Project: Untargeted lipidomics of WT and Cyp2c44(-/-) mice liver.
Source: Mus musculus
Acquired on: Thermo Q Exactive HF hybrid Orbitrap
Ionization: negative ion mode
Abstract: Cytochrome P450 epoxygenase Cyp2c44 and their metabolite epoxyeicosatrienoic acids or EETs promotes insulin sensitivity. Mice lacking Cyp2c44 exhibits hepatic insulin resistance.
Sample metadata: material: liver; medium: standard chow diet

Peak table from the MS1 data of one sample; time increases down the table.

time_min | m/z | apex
7.54 | 467.4479 | 5.4e5
7.54 | 861.5151 | 3.5e5
7.54 | 926.5783 | 3.3e5
7.54 | 908.5672 | 2.6e5
7.54 | 821.5703 | 2.4e5
7.54 | 497.3491 | 2.4e5
7.54 | 950.5676 | 1.5e5
7.54 | 629.4553 | 1.4e5
7.54 | 942.5725 | 1.3e5
7.54 | 729.4438 | 1.2e5
7.54 | 905.5979 | 1.2e5
7.56 | 629.4208 | 7.9e5
7.56 | 635.4162 | 1.8e5
7.56 | 685.4894 | 1.6e5
7.56 | 711.5052 | 1.4e5
7.56 | 608.5344 | 1.4e5
7.56 | 381.3019 | 1.2e5
7.56 | 925.5251 | 1.1e5
7.57 | 730.5042 | 1.1e6
7.57 | 886.5822 | 9.5e5
7.57 | 605.4062 | 7.1e5
7.57 | 758.4986 | 3.1e5
7.57 | 762.5410 | 1.9e5
7.57 | 685.4449 | 1.9e5
7.59 | 546.4204 | 1.0e6
7.59 | 650.4392 | 8.5e5
7.59 | 802.5272 | 8.5e5
7.59 | 824.5072 | 6.0e5
7.59 | 490.3580 | 5.1e5
7.59 | 885.4909 | 4.9e5
7.59 | 204.3767 | 4.1e5
7.59 | 606.3838 | 4.0e5
7.59 | 757.5214 | 3.7e5
7.59 | 766.5044 | 2.7e5
7.59 | 204.3828 | 2.5e5
7.59 | 204.6275 | 2.0e5
7.59 | 848.5658 | 1.9e5
7.59 | 914.5415 | 1.7e5
7.61 | 826.5240 | 1.1e6
7.61 | 888.5975 | 8.1e5
7.61 | 873.5139 | 5.0e5
7.61 | 619.5313 | 3.5e5
7.61 | 771.5023 | 3.1e5
7.63 | 879.5042 | 1.2e6
7.63 | 790.5677 | 8.8e5
7.63 | 914.6150 | 6.0e5
7.63 | 832.5338 | 3.4e5
7.63 | 836.5080 | 3.3e5
7.63 | 839.5284 | 3.1e5
7.65 | 850.5244 | 1.2e6
7.65 | 767.4876 | 1.1e6
7.65 | 667.4428 | 1.1e6
7.65 | 576.4305 | 7.3e5
7.65 | 728.4888 | 6.9e5
7.65 | 593.4464 | 6.6e5
7.65 | 830.5583 | 5.7e5
7.65 | 667.4786 | 5.4e5
7.65 | 558.4201 | 4.8e5
7.65 | 300.9625 | 4.6e5
7.65 | 539.5053 | 4.3e5
7.65 | 584.4367 | 4.0e5
7.65 | 600.4308 | 3.8e5
7.65 | 725.5009 | 3.3e5
7.65 | 834.5323 | 2.0e5
7.67 | 782.4770 | 1.2e6
7.67 | 865.5019 | 1.1e6
7.67 | 693.4948 | 1.1e6
7.67 | 804.4824 | 8.9e5
7.67 | 549.4897 | 8.7e5
7.67 | 695.5102 | 7.7e5
7.67 | 231.0876 | 6.0e5
7.67 | 742.5041 | 5.6e5
7.67 | 567.4999 | 5.4e5
7.67 | 651.4837 | 5.1e5
7.67 | 789.5295 | 5.1e5
7.67 | 265.1482 | 5.1e5
7.67 | 570.4199 | 4.7e5
7.67 | 693.5674 | 4.4e5
7.67 | 649.5414 | 3.9e5
7.67 | 620.4574 | 3.7e5
7.67 | 934.5434 | 3.6e5
7.67 | 841.5436 | 3.4e5
7.67 | 359.1718 | 3.3e5
7.67 | 591.4981 | 3.3e5
7.67 | 663.5571 | 2.9e5
7.67 | 808.5135 | 2.8e5
7.67 | 419.1929 | 2.7e5
7.67 | 765.6212 | 2.7e5
7.67 | 373.1875 | 2.5e5
7.67 | 551.5052 | 2.4e5
7.67 | 875.5272 | 2.4e5
7.67 | 343.1405 | 2.3e5
7.67 | 259.0825 | 2.3e5
7.67 | 417.1775 | 2.3e5
7.67 | 675.5572 | 2.2e5
7.67 | 737.5939 | 2.1e5
7.67 | 525.4532 | 2.1e5
7.67 | 331.1769 | 2.1e5
7.67 | 333.1564 | 2.0e5
7.67 | 301.0935 | 1.9e5
7.67 | 397.3328 | 1.8e5
7.67 | 391.1616 | 1.7e5
7.67 | 301.1663 | 1.4e5
7.69 | 738.4721 | 1.2e6
7.69 | 806.5027 | 1.1e6
7.69 | 929.5196 | 1.1e6
7.69 | 355.2861 | 9.7e5
7.69 | 715.4282 | 9.1e5
7.69 | 649.4323 | 8.9e5
7.69 | 651.5565 | 8.0e5
7.69 | 579.4995 | 7.6e5
7.69 | 738.5093 | 7.6e5
7.69 | 729.4440 | 7.4e5
7.69 | 245.1032 | 7.4e5
7.69 | 864.5172 | 6.5e5
7.69 | 369.3015 | 6.3e5
7.69 | 529.2666 | 6.0e5
7.69 | 607.5306 | 5.9e5
7.69 | 637.5409 | 5.3e5
7.69 | 915.5230 | 4.9e5
7.69 | 792.4860 | 4.9e5
7.69 | 345.1560 | 4.8e5
7.69 | 669.4946 | 4.7e5
7.69 | 665.5722 | 4.6e5
7.69 | 607.5668 | 4.5e5
7.69 | 677.5721 | 4.5e5
7.69 | 521.4577 | 4.2e5
7.69 | 331.1406 | 4.1e5
7.69 | 707.5834 | 4.0e5
7.69 | 329.1614 | 4.0e5
7.69 | 375.1667 | 3.9e5
7.69 | 287.1140 | 3.6e5
7.69 | 605.5511 | 3.6e5
7.69 | 403.1980 | 3.5e5
7.69 | 315.1458 | 3.5e5
7.69 | 639.5553 | 3.3e5
7.69 | 301.1301 | 3.2e5
7.69 | 679.5514 | 3.2e5
7.69 | 679.4121 | 2.9e5
7.69 | 723.5781 | 2.9e5
7.69 | 695.5823 | 2.9e5
7.69 | 735.6149 | 2.8e5
7.69 | 299.1143 | 2.8e5
7.69 | 389.1827 | 2.8e5
7.69 | 453.3955 | 2.7e5
7.69 | 751.6094 | 2.7e5
7.69 | 261.0981 | 2.7e5
7.69 | 633.5464 | 2.6e5
7.69 | 285.0985 | 2.6e5
7.69 | 431.1932 | 2.6e5
7.69 | 691.5877 | 2.6e5
7.69 | 439.3795 | 2.6e5
7.69 | 637.5760 | 2.6e5
7.69 | 347.1356 | 2.5e5
7.69 | 810.5296 | 2.5e5
7.69 | 361.1513 | 2.4e5
7.69 | 371.1718 | 2.4e5
7.69 | 299.1871 | 2.4e5
7.69 | 387.1670 | 2.4e5
7.69 | 665.4622 | 2.3e5
7.69 | 477.3952 | 2.2e5
7.69 | 401.1823 | 2.2e5
7.69 | 721.5985 | 2.2e5
7.69 | 373.1511 | 2.2e5
7.69 | 357.1563 | 2.2e5
7.69 | 387.2032 | 2.1e5
7.69 | 591.5362 | 2.1e5
7.69 | 315.1095 | 2.1e5
7.69 | 317.1612 | 2.1e5
7.69 | 313.1303 | 2.1e5
7.69 | 705.5674 | 2.0e5
7.69 | 247.0825 | 2.0e5
7.69 | 749.5941 | 2.0e5
7.69 | 661.5779 | 2.0e5
7.69 | 417.2138 | 2.0e5
7.69 | 359.1357 | 1.9e5
7.69 | 737.6297 | 1.9e5
7.69 | 431.2293 | 1.9e5
7.69 | 327.1458 | 1.9e5
7.69 | 333.1199 | 1.9e5
7.69 | 681.5663 | 1.8e5
7.69 | 229.0719 | 1.8e5
7.69 | 763.6101 | 1.8e5
7.69 | 411.3485 | 1.7e5
7.69 | 733.5994 | 1.7e5
7.69 | 719.6199 | 1.6e5
7.69 | 681.4580 | 1.6e5
7.69 | 561.4889 | 1.5e5
7.69 | 725.5927 | 1.5e5
7.69 | 297.1350 | 1.5e5
7.69 | 624.5298 | 1.5e5
7.69 | 503.4094 | 1.4e5
7.69 | 287.1505 | 1.4e5
7.71 | 632.4563 | 8.8e5
7.71 | 820.5678 | 8.7e5
7.71 | 273.0982 | 8.1e5
7.71 | 910.5839 | 7.0e5
7.71 | 740.4872 | 6.9e5
7.71 | 536.3722 | 6.0e5
7.71 | 790.5011 | 6.0e5
